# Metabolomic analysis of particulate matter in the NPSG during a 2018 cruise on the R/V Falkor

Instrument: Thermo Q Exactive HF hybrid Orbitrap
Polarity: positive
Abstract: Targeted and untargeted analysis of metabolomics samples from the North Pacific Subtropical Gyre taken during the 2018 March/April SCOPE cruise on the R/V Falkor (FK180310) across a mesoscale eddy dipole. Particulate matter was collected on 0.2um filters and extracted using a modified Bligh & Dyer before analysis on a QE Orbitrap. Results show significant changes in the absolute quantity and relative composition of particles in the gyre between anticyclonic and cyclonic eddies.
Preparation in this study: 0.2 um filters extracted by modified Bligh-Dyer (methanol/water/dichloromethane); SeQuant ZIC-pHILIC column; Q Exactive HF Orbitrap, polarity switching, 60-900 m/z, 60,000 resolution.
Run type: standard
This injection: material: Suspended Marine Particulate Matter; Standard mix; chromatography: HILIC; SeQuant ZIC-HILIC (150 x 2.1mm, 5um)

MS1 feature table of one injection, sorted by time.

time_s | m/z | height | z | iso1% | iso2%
1058 | 380.228 | 4.2e4 | - | - | -
1059 | 144.052 | 7.5e4 | - | - | -
1059 | 195.102 | 4.6e4 | - | - | -
1059 | 277.199 | 4.3e4 | - | - | -
1060 | 100.113 | 5.5e4 | - | - | -
1060 | 211.109 | 4.9e4 | - | - | -
1060 | 138.066 | 4.3e4 | - | - | -
1060 | 256.263 | 4.6e4 | - | - | -
1061 | 112.087 | 4.5e4 | - | - | -
1064 | 127.076 | 7.2e4 | - | - | -
1065 | 83.018 | 9.1e4 | - | - | -
1066 | 102.029 | 4.2e4 | - | - | -
1067 | 97.065 | 2.6e5 | - | - | -
1067 | 99.041 | 6.9e4 | - | - | -
1067 | 313.143 | 4.7e4 | - | - | -
1068 | 410.971 | 4.2e4 | - | - | -
1069 | 230.139 | 4.1e4 | - | - | -
1070 | 117.091 | 4.3e4 | - | - | -
1070 | 172.133 | 4.1e4 | - | - | -
1071 | 183.032 | 7.1e4 | - | - | -
1071 | 161.013 | 4.9e4 | - | - | -
1072 | 140.082 | 6.2e4 | - | - | -
1072 | 112.086 | 4.8e4 | - | - | -
1073 | 318.112 | 6.7e4 | - | - | -
1076 | 98.072 | 1.2e5 | - | - | -
1076 | 503.912 | 5.7e4 | - | - | -
1077 | 115.059 | 4.7e4 | - | - | -
1078 | 232.984 | 9.6e4 | - | - | -
1078 | 544.939 | 5.5e4 | - | - | -
1078 | 280.002 | 4.3e4 | - | - | -
1079 | 218.003 | 7.5e4 | - | - | -
1079 | 80.980 | 4.2e4 | - | - | -
1079 | 166.086 | 4.1e4 | - | - | -
1082 | 310.988 | 4.5e4 | - | - | -
1083 | 328.978 | 7.2e4 | - | - | -
1087 | 411.989 | 4.2e4 | - | - | -
1088 | 123.394 | 5.8e4 | - | - | -
1090 | 102.067 | 4.3e4 | - | - | -
1091 | 309.041 | 4.5e4 | - | - | -
1091 | 81.070 | 4.3e4 | - | - | -
1091 | 648.885 | 4.2e4 | - | - | -
1092 | 103.087 | 5.4e4 | - | - | -
1095 | 112.087 | 4.1e4 | - | - | -
1096 | 157.028 | 1.0e5 | - | - | -
1098 | 140.082 | 5.2e4 | - | - | -
1100 | 74.033 | 4.2e4 | - | - | -
1102 | 327.001 | 4.5e4 | - | - | -
1103 | 225.112 | 4.7e4 | - | - | -
1104 | 115.059 | 4.3e4 | - | - | -
1108 | 127.075 | 7.6e4 | - | - | -
1111 | 543.942 | 4.4e4 | - | - | -
1113 | 72.081 | 1.9e5 | - | - | -
1113 | 112.062 | 7.5e4 | - | - | -
1113 | 212.074 | 4.5e4 | - | - | -
1114 | 98.072 | 1.3e5 | - | - | -
1114 | 70.066 | 6.3e4 | - | - | -
1114 | 186.112 | 4.3e4 | - | - | -
1115 | 96.056 | 5.4e4 | - | - | -
1118 | 140.997 | 9.8e4 | - | - | -
1118 | 222.057 | 5.8e4 | - | - | -
1119 | 177.026 | 5.5e4 | - | - | -
1119 | 112.087 | 5.5e4 | - | - | -
1119 | 144.031 | 4.5e4 | - | - | -
1122 | 127.076 | 7.7e4 | - | - | -
1123 | 97.065 | 2.5e5 | - | - | -
1123 | 190.956 | 1.4e5 | - | - | -
1123 | 411.989 | 4.4e4 | - | - | -
1123 | 213.149 | 4.3e4 | - | - | -
1124 | 157.980 | 1.5e5 | - | - | -
1124 | 95.050 | 6.2e4 | - | - | -
1125 | 217.006 | 6.4e4 | - | - | -
1130 | 143.003 | 4.7e4 | - | - | -
1130 | 136.087 | 4.2e4 | - | - | -
1131 | 240.998 | 1.5e5 | - | - | -
1134 | 173.993 | 1.6e5 | - | - | -
1136 | 156.983 | 1.3e5 | - | - | -
1136 | 502.915 | 5.9e4 | - | - | -
1136 | 163.133 | 4.2e4 | - | - | -
1137 | 284.988 | 1.2e5 | - | - | -
1138 | 455.962 | 4.2e4 | - | - | -
1139 | 83.018 | 9.3e4 | - | - | -
1140 | 192.954 | 4.9e4 | - | - | -
1142 | 74.531 | 5.1e4 | - | - | -
1142 | 239.128 | 4.2e4 | - | - | -
1143 | 98.995 | 9.4e4 | - | - | -
1147 | 603.894 | 4.3e4 | - | - | -
1148 | 182.078 | 1.2e5 | - | - | -
1148 | 140.082 | 6.2e4 | - | - | -
1148 | 209.117 | 4.2e4 | - | - | -
1149 | 74.531 | 4.2e4 | - | - | -
1154 | 116.002 | 2.6e5 | - | - | -
1155 | 227.024 | 4.3e4 | - | - | -
1156 | 183.032 | 7.5e4 | - | - | -
1156 | 171.959 | 7.0e4 | - | - | -
1160 | 171.065 | 4.3e4 | - | - | -
1161 | 145.028 | 5.1e4 | - | - | -
1163 | 97.065 | 2.3e5 | - | - | -
1166 | 250.129 | 4.5e4 | - | - | -
1167 | 216.005 | 1.5e5 | - | - | -
1179 | 142.048 | 6.8e4 | - | - | -
